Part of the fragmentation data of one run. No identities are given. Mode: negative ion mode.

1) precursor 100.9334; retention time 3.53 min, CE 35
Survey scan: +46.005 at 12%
strong (>30%): 57.0342 59.1837 62.1754 89.1463 78.7154 53.0887

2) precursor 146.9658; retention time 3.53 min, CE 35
strong (>30%): 61.9880
weak (<5%): 102.9317 101.0242 100.9283 81.8847

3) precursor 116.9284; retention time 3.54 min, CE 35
strong (>30%): 99.9255 116.9282
medium (5-30%): 73.0292

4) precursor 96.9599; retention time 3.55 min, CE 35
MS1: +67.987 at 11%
strong (>30%): 96.9598 79.9570
medium (5-30%): 78.9587

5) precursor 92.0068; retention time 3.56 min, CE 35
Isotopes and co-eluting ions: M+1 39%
strong (>30%): 55.0264 63.8128 55.3162 50.0045

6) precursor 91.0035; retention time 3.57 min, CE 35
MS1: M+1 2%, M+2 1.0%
strong (>30%): 61.9784 56.1014

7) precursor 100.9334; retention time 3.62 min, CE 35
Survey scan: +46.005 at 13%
strong (>30%): 93.0978 57.9862 99.0857 52.9412 62.9154

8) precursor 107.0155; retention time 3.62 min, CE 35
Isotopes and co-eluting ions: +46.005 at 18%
strong (>30%): 63.1010 54.2483 67.1177 100.8619 50.2899 84.3441 69.2837 90.5717 93.6514 83.8018 58.7670 73.9423 98.0163 80.5415

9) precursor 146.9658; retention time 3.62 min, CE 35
strong (>30%): 61.9880
medium (5-30%): 102.9318
weak (<5%): 101.0243 100.9337 56.8930 57.8964

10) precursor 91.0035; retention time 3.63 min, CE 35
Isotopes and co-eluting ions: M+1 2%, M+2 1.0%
strong (>30%): 88.6777 63.5368 58.2627 54.2556 71.2148 70.7596 52.9127

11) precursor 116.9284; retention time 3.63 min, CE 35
strong (>30%): 99.9255 116.9282
medium (5-30%): 73.0292
weak (<5%): 71.0499

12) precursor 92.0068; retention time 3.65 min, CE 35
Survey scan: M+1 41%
strong (>30%): 74.0800 84.0222 51.2925 56.4524

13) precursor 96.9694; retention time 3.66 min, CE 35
strong (>30%): 79.9570 78.9587

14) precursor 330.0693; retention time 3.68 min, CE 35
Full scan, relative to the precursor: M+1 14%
strong (>30%): 61.9881

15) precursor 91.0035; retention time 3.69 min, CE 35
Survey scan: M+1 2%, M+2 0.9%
strong (>30%): 78.2097 59.3304 61.6868 63.8191 89.0219 59.5835 69.3021 63.4689

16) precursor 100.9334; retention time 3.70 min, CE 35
strong (>30%): 100.9333 52.9987 66.0243

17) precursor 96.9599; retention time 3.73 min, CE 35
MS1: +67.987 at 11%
strong (>30%): 96.9598 79.9570
medium (5-30%): 78.9587

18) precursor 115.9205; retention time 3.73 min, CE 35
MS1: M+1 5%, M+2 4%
strong (>30%): 99.9255 115.9202
medium (5-30%): 97.9312 103.8843

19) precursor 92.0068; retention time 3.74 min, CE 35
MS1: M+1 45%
strong (>30%): 59.4011 57.6564 88.7312 64.6465 58.7885

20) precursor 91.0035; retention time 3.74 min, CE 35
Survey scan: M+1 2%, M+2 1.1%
strong (>30%): 73.2794 56.0327 54.8876 59.3028

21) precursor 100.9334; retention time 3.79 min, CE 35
strong (>30%): 90.4552 63.2951 50.1938 59.8476

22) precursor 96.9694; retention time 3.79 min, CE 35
strong (>30%): 79.9570 78.9587

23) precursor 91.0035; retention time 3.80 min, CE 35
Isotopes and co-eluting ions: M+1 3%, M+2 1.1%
strong (>30%): 51.7262 60.6364 75.4933 85.0420 60.0933 59.8246 79.4362

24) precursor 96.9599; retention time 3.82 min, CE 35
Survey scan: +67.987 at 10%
strong (>30%): 96.9598 79.9570 78.9587

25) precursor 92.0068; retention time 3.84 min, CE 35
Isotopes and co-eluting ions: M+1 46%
strong (>30%): 75.1551 50.6399 65.2712 51.6272 76.4179 73.4605 69.5965 52.1655 75.7352

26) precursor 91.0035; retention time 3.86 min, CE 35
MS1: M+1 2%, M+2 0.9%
strong (>30%): 51.3838 78.9669 52.2464 70.5370 83.7018 63.8492

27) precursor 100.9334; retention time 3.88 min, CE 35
strong (>30%): 100.9333 57.0342 77.0822 84.9450

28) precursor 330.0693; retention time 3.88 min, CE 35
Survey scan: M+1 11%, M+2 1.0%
strong (>30%): 61.9881

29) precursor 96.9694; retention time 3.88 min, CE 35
strong (>30%): 79.9570 78.9587

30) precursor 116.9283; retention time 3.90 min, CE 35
strong (>30%): 99.9255 116.9282
medium (5-30%): 73.0292

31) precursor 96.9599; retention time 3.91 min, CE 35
strong (>30%): 96.9598 79.9570
medium (5-30%): 78.9587

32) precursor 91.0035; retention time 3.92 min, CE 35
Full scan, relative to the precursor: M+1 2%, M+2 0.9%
strong (>30%): 76.0697 57.5634 51.3279 88.2168 59.4814 51.1320 58.5938

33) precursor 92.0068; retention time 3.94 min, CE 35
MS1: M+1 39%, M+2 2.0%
strong (>30%): 67.5111 76.7823 56.7562 65.6413 76.4200

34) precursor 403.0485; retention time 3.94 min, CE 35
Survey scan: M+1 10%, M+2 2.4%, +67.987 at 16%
strong (>30%): 267.0733 135.0309
medium (5-30%): 335.0609
weak (<5%): 278.2097 146.1549 55.0272

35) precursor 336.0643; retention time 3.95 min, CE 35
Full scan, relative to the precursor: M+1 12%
strong (>30%): 135.0309 268.0769 136.0344 267.0732
medium (5-30%): 136.0281 261.8898 243.8799 149.9874 149.9958 149.9788
weak (<5%): 149.9709 150.0033 149.9630 77.0246

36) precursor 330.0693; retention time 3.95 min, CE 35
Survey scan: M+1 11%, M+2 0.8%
strong (>30%): 61.9881
weak (<5%): 267.0737

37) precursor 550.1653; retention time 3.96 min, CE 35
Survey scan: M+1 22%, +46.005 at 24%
strong (>30%): 267.0733 150.0418 135.0309 282.0842
weak (<5%): 133.0152

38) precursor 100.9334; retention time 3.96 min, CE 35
strong (>30%): 57.0343 83.9306 58.9179

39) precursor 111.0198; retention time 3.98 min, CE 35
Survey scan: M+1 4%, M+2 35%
strong (>30%): 111.0198
medium (5-30%): 105.6888 84.4805 58.8970 87.8430 56.7741 77.2613 61.0242

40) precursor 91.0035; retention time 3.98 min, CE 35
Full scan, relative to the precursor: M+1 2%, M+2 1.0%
strong (>30%): 56.7098 57.9035 53.2448 51.0920

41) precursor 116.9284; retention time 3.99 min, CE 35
strong (>30%): 99.9255 116.9282
medium (5-30%): 73.0292

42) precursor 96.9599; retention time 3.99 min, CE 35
strong (>30%): 96.9598 79.9570
medium (5-30%): 78.9587

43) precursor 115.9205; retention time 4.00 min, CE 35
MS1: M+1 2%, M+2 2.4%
strong (>30%): 99.9254 115.9204
medium (5-30%): 97.9310 54.9005

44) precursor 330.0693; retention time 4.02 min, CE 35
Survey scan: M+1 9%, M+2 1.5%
strong (>30%): 61.9881
weak (<5%): 173.5430 173.5335

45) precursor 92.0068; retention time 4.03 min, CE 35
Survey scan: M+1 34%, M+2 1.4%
strong (>30%): 81.7154 59.2181

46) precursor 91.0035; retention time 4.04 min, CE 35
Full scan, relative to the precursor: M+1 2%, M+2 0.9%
strong (>30%): 64.5216 81.5950 75.5301 51.8257 55.0934

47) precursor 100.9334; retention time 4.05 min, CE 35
strong (>30%): 100.9335 57.0343 54.4198 59.4905 86.3797 54.5245 80.5051 75.7016

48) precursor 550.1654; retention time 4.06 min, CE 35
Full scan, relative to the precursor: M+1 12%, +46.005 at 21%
strong (>30%): 267.0738 135.0311 282.0844 150.0419 351.8069 164.9698 52.0113 308.6988 451.4681 389.9969 311.9052
medium (5-30%): 207.1339 123.9704 364.8518

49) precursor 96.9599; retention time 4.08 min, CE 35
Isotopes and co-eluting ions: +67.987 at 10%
strong (>30%): 96.9598 79.9570
medium (5-30%): 78.9587

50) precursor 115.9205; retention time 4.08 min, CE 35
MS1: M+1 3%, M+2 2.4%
strong (>30%): 99.9255 115.9203
medium (5-30%): 98.0243 97.9313 83.9304

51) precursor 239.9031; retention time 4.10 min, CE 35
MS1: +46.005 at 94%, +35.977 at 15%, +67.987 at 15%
strong (>30%): 149.9854 149.9938 149.9772 149.9690 150.0017 162.0531 146.9860 150.0093 167.9176 151.9701 141.9956 118.8941 57.9727 77.1005

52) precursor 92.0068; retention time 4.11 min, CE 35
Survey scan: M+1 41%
strong (>30%): 58.5958 76.1119

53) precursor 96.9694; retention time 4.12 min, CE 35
strong (>30%): 79.9571 78.9587

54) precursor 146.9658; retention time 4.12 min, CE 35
strong (>30%): 61.9881
medium (5-30%): 102.9317
weak (<5%): 71.0500

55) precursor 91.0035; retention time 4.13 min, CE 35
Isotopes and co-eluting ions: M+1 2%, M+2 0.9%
strong (>30%): 58.2180 81.9290 78.2295 79.6151

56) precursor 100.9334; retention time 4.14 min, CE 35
strong (>30%): 100.9334 77.8223 64.5225 54.8097 52.2217

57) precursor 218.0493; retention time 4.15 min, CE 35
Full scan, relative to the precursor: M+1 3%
strong (>30%): 149.9844 140.0714 150.0009 149.9926 149.9761 59.0136 105.9287 202.1149 62.0436 149.9678 150.0083

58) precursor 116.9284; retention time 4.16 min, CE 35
strong (>30%): 99.9255 116.9282
medium (5-30%): 73.0292

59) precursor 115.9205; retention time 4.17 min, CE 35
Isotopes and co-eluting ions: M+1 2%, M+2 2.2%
strong (>30%): 99.9255 115.9204
medium (5-30%): 74.0246 89.9660 89.0119

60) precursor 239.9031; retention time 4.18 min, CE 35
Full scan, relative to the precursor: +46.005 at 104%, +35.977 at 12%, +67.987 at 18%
strong (>30%): 110.0245 171.1718 130.0306 165.0618

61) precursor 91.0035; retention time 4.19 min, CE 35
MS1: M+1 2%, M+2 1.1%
strong (>30%): 56.7602 53.8890 58.5731 74.4100

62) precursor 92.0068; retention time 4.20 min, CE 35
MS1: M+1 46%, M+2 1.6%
strong (>30%): 66.2568 75.4743 68.9202 76.3451 69.3749 55.9771 76.4218 77.6439 60.0118 54.6097

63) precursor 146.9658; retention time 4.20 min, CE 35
strong (>30%): 61.9880
weak (<5%): 102.9317

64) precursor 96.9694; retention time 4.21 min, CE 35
strong (>30%): 79.9570 78.9587

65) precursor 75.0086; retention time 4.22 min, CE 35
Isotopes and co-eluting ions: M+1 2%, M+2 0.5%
strong (>30%): 75.0084
weak (<5%): 73.5981 74.0372

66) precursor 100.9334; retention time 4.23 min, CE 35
strong (>30%): 57.0344 100.9332 54.9963

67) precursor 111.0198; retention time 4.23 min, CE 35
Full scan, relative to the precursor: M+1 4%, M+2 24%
strong (>30%): 111.0196
medium (5-30%): 78.9589 102.2911 76.5858 69.6284 98.8073 88.3228 50.8386 54.2333 63.8161 105.0156 101.5191 52.4491 79.6250

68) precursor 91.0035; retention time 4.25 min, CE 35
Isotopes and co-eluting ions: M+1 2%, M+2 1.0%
strong (>30%): 63.9008 85.0815 78.4569 66.0369 54.6207

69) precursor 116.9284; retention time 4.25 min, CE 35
strong (>30%): 99.9255 116.9282
medium (5-30%): 73.0292 59.0135
weak (<5%): 71.0499

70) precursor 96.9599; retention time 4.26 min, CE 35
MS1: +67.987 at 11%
strong (>30%): 96.9598 79.9570 78.9587

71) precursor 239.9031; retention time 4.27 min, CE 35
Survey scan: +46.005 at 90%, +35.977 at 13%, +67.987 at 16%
strong (>30%): 61.9989 110.0245 167.9188 149.8315 195.9670 198.1136 130.0759

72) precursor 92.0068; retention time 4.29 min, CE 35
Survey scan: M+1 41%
strong (>30%): 55.0318 77.9544 52.2746 55.3086 67.1230 75.2021

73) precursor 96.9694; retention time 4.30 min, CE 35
strong (>30%): 79.9571 78.9587

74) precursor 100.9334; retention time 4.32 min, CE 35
strong (>30%): 100.9334 50.0988 62.5592 95.4422 59.9534 70.3905 61.5345 77.7049 65.7768 58.2801

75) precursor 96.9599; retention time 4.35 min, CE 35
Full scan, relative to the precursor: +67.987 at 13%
strong (>30%): 96.9598 79.9570 78.9587

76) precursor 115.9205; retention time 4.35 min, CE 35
strong (>30%): 99.9255 115.9204
medium (5-30%): 97.9310 105.9007

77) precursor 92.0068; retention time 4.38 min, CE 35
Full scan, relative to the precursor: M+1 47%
strong (>30%): 63.9200 58.9869 78.1984 52.6453 62.7805 61.5549 61.3183

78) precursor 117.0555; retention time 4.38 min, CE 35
strong (>30%): 99.9255
medium (5-30%): 73.0292 59.0136

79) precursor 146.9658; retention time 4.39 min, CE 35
strong (>30%): 61.9881
weak (<5%): 102.9319

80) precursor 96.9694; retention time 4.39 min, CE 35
strong (>30%): 79.9570 78.9587

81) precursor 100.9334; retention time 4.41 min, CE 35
strong (>30%): 57.0343 100.9334

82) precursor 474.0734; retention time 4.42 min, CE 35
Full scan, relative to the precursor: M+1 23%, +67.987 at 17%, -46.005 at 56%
strong (>30%): 265.0040 218.9984
medium (5-30%): 126.9358 221.0141 237.0090 145.9303 101.9406 82.9460 127.9440 96.9600
weak (<5%): 175.0083 89.9406 126.0525 221.9856

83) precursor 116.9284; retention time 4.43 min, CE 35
strong (>30%): 99.9255 116.9282
medium (5-30%): 73.0292
weak (<5%): 59.0135

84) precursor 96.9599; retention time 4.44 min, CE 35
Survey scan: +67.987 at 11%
strong (>30%): 96.9598 79.9570
medium (5-30%): 78.9587

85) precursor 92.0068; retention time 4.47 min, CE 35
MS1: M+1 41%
strong (>30%): 81.5805 67.5528 83.8191 56.0507

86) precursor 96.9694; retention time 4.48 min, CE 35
strong (>30%): 79.9571 78.9588

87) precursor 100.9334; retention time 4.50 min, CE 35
strong (>30%): 57.0343 100.9335 94.0865 58.9408

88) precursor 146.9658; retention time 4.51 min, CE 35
strong (>30%): 61.9880
weak (<5%): 102.9317 101.0048

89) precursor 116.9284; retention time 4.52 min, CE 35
strong (>30%): 99.9255 116.9282
medium (5-30%): 73.0292
weak (<5%): 59.0136

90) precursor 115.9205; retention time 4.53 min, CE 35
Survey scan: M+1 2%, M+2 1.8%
strong (>30%): 99.9255 115.9204
medium (5-30%): 97.9310 74.0244 97.0860

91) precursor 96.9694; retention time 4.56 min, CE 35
strong (>30%): 79.9570 78.9587

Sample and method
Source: Homo sapiens
Instrument: Thermo Fusion Tribrid Orbitrap
Study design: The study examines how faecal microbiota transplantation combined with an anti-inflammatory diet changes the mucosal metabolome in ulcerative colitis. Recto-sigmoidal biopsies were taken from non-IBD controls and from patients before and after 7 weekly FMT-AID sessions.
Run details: clinical group: ulcerative colitis; material: colon biopsy; treatment: before FMT-AID; factor: Pre-FMT; chromatography: Reversed phase; ACQUITY UPLC CSH C18 (100 x 1 mm, 1.7 um)
Title: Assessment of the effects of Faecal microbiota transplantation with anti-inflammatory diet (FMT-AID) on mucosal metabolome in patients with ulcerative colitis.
